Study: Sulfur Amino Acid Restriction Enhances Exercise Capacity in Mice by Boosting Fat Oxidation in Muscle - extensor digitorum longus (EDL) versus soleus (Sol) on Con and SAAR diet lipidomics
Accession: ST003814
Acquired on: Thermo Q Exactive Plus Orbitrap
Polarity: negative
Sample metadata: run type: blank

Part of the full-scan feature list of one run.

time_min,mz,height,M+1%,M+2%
12.85,662.912,1.8e4,-,-
12.85,206.906,1.5e4,-,-
12.85,553.484,1.5e4,-,-
12.88,829.578,5.3e4,67,-
12.88,283.109,3.7e4,-,-
12.88,758.946,2.2e4,-,-
12.88,761.917,1.8e4,-,-
12.88,242.961,1.3e4,-,-
12.90,212.911,2.4e4,-,-
12.90,423.348,2.4e4,-,-
12.90,287.150,1.4e4,-,-
12.90,663.969,1.3e4,-,-
12.92,834.604,2.0e4,-,-
12.92,327.145,1.9e4,-,-
12.92,423.223,1.9e4,-,-
12.92,383.143,1.7e4,-,-
12.95,812.591,1.5e4,-,-
12.97,289.129,1.7e4,-,-
12.99,565.520,2.1e4,-,-
12.99,300.968,2.0e4,-,-
12.99,338.862,2.0e4,-,-
12.99,522.887,1.8e4,-,-
12.99,401.218,1.6e4,-,-
13.02,664.293,4.6e4,35,-
13.02,439.379,2.5e4,-,-
13.02,297.171,1.6e4,-,-
13.02,293.140,1.4e4,-,-
13.02,318.877,1.2e4,-,-
13.04,998.768,2.1e4,-,-
13.04,353.216,2.1e4,-,-
13.04,271.155,1.9e4,-,-
13.04,707.959,1.9e4,-,-
13.07,520.351,2.3e4,-,-
13.07,200.859,2.1e4,-,-
13.07,276.932,1.9e4,-,-
13.07,317.124,1.9e4,-,-
13.07,285.098,1.9e4,-,-
13.07,687.971,1.9e4,-,-
13.07,280.903,1.4e4,-,-
13.07,267.144,1.3e4,-,-
13.09,651.594,4.9e4,31,-
13.09,316.880,3.3e4,-,-
13.09,725.642,2.3e4,-,-
13.09,201.904,2.3e4,-,-
13.09,387.202,1.8e4,-,-
13.09,467.410,1.7e4,-,-
13.09,253.108,1.6e4,-,-
13.09,412.351,1.6e4,-,-
13.11,369.338,2.8e4,-,-
13.11,378.945,2.1e4,-,-
13.11,503.229,1.8e4,-,-
13.11,229.072,1.5e4,-,-
13.14,607.567,2.9e4,-,-
13.14,255.104,2.8e4,-,-
13.14,431.228,2.0e4,-,-
13.14,582.369,1.9e4,-,-
13.14,327.254,1.7e4,-,-
13.14,465.431,1.7e4,-,-
13.14,741.517,1.6e4,-,-
13.19,362.906,5.5e4,-,-
13.19,805.664,4.8e4,-,-
13.19,689.966,4.5e4,-,-
13.19,989.833,3.8e4,57,-
13.19,302.939,3.5e4,-,-
13.19,929.794,2.8e4,-,-
13.19,215.129,2.7e4,-,-
13.19,781.588,2.7e4,-,-
13.19,819.650,2.3e4,-,-
13.19,646.954,2.2e4,-,-
13.19,439.416,1.7e4,-,-
13.21,975.816,4.8e4,76,-
13.21,343.140,2.1e4,-,-
13.23,804.661,4.8e4,-,-
13.23,947.911,4.6e4,47,-
13.23,507.353,2.7e4,-,-
13.23,551.541,2.6e4,-,-
13.23,468.281,2.6e4,-,-
13.23,961.801,2.6e4,-,-
13.23,801.670,2.6e4,-,-
13.26,259.082,4.0e4,-,-
13.26,720.963,2.0e4,-,-
13.26,744.981,1.8e4,-,-
13.28,772.624,5.5e4,-,-
13.28,393.298,5.3e4,-,-
13.28,786.639,5.3e4,-,-
13.28,822.636,5.1e4,-,-
13.28,679.625,4.1e4,-,-
13.28,223.020,1.6e4,-,-
13.28,259.999,1.5e4,-,-
13.30,758.612,5.8e4,-,-
13.30,846.451,5.7e4,-,-
13.30,801.638,5.6e4,74,-
13.30,907.635,4.9e4,-,-
13.30,912.588,4.6e4,-,-
13.30,993.788,4.4e4,76,-
13.30,298.247,4.3e4,-,-
13.30,768.626,4.0e4,-,-
13.30,865.671,4.0e4,-,-
13.30,821.642,3.8e4,-,-
13.30,474.286,3.6e4,-,-
